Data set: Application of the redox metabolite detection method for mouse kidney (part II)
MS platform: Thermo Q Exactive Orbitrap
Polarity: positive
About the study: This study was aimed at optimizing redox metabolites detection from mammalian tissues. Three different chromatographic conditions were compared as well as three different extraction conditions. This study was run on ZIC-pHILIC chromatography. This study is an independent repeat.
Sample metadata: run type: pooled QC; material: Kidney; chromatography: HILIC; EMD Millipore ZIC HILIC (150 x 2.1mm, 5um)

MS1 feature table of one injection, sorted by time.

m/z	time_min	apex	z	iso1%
77.950	2.39	1.8e5	-	-
315.264	2.42	9.0e5	-	-
222.068	2.42	8.0e5	-	-
725.557	2.42	5.5e5	-	-
749.531	2.42	4.6e5	-	-
274.201	2.42	3.1e5	-	-
347.221	2.42	2.7e5	-	-
353.120	2.42	2.6e5	-	-
81.730	2.42	2.0e5	-	-
221.153	2.42	2.0e5	-	-
209.154	2.42	1.7e5	-	-
176.074	2.44	8.2e5	-	-
400.152	2.44	8.1e5	-	-
235.099	2.44	7.7e5	-	-
281.134	2.44	7.3e5	-	-
314.232	2.44	7.0e5	-	-
302.232	2.44	6.7e5	-	-
181.079	2.44	6.3e5	-	-
270.089	2.44	5.6e5	-	-
476.115	2.44	3.8e5	-	-
759.635	2.44	3.2e5	-	-
796.613	2.44	2.9e5	-	-
268.073	2.44	2.5e5	-	-
211.180	2.44	2.3e5	-	-
143.107	2.44	2.1e5	-	-
218.085	2.44	1.6e5	-	-
203.055	2.47	8.2e5	-	-
438.093	2.47	8.0e5	-	-
325.103	2.47	6.2e5	-	-
208.097	2.47	6.0e5	-	-
196.097	2.47	5.4e5	-	-
360.274	2.47	5.2e5	-	-
461.132	2.47	4.6e5	-	-
172.133	2.47	4.0e5	-	-
266.123	2.47	3.5e5	-	-
149.071	2.47	3.3e5	-	-
265.110	2.47	3.2e5	-	-
186.112	2.47	2.7e5	-	-
244.154	2.47	2.6e5	-	-
432.107	2.49	5.5e5	-	-
287.060	2.49	2.8e5	-	-
332.243	2.49	2.5e5	-	-
386.136	2.49	2.2e5	-	-
210.032	2.49	1.9e5	-	-
742.573	2.49	1.8e5	-	-
536.165	2.52	3.3e5	-	-
297.117	2.52	2.8e5	-	-
286.201	2.52	2.3e5	-	-
209.073	2.54	6.2e5	-	-
177.046	2.54	4.1e5	-	-
128.107	2.54	3.9e5	-	-
838.625	2.54	2.0e5	-	-
205.041	2.56	5.1e5	-	-
228.096	2.56	4.3e5	-	-
473.272	2.56	4.2e5	-	-
428.214	2.56	3.4e5	-	-
211.070	2.56	3.4e5	-	-
115.054	2.56	3.2e5	-	-
219.095	2.56	3.1e5	-	-
207.039	2.56	2.3e5	-	-
313.143	2.56	1.9e5	-	-
745.558	2.56	1.9e5	-	-
74.097	2.56	1.7e5	-	-
103.054	2.56	1.5e5	-	-
87.399	2.56	1.5e5	-	-
856.580	2.56	1.3e5	-	-
212.149	2.59	8.2e5	-	-
221.125	2.59	7.8e5	-	-
828.552	2.59	5.4e5	1	59
259.165	2.59	2.4e5	-	-
504.210	2.59	2.3e5	-	-
235.169	2.59	1.7e5	-	-
90.066	2.59	1.4e5	-	-
71.990	2.59	1.4e5	-	-
133.086	2.59	1.0e5	-	-
254.058	2.61	8.7e5	-	-
242.093	2.61	8.1e5	1	26
219.174	2.61	3.5e5	-	-
815.694	2.61	3.4e5	-	-
815.576	2.61	2.8e5	-	-
610.184	2.61	1.5e5	-	-
97.991	2.61	1.5e5	-	-
77.950	2.61	1.1e5	-	-
163.086	2.64	5.8e5	-	-
360.362	2.64	4.4e5	-	-
162.058	2.64	3.9e5	-	-
254.075	2.64	3.2e5	-	-
253.082	2.64	2.8e5	-	-
219.079	2.64	2.4e5	-	-
172.115	2.64	2.2e5	-	-
164.053	2.64	1.4e5	-	-
191.063	2.64	1.3e5	-	-
252.078	2.66	8.6e5	-	-
224.075	2.66	2.9e5	-	-
813.546	2.66	2.2e5	-	-
105.070	2.66	1.6e5	-	-
298.347	2.69	3.2e5	-	-
240.106	2.71	8.9e5	-	-
221.024	2.71	5.8e5	-	-
272.104	2.71	5.6e5	-	-
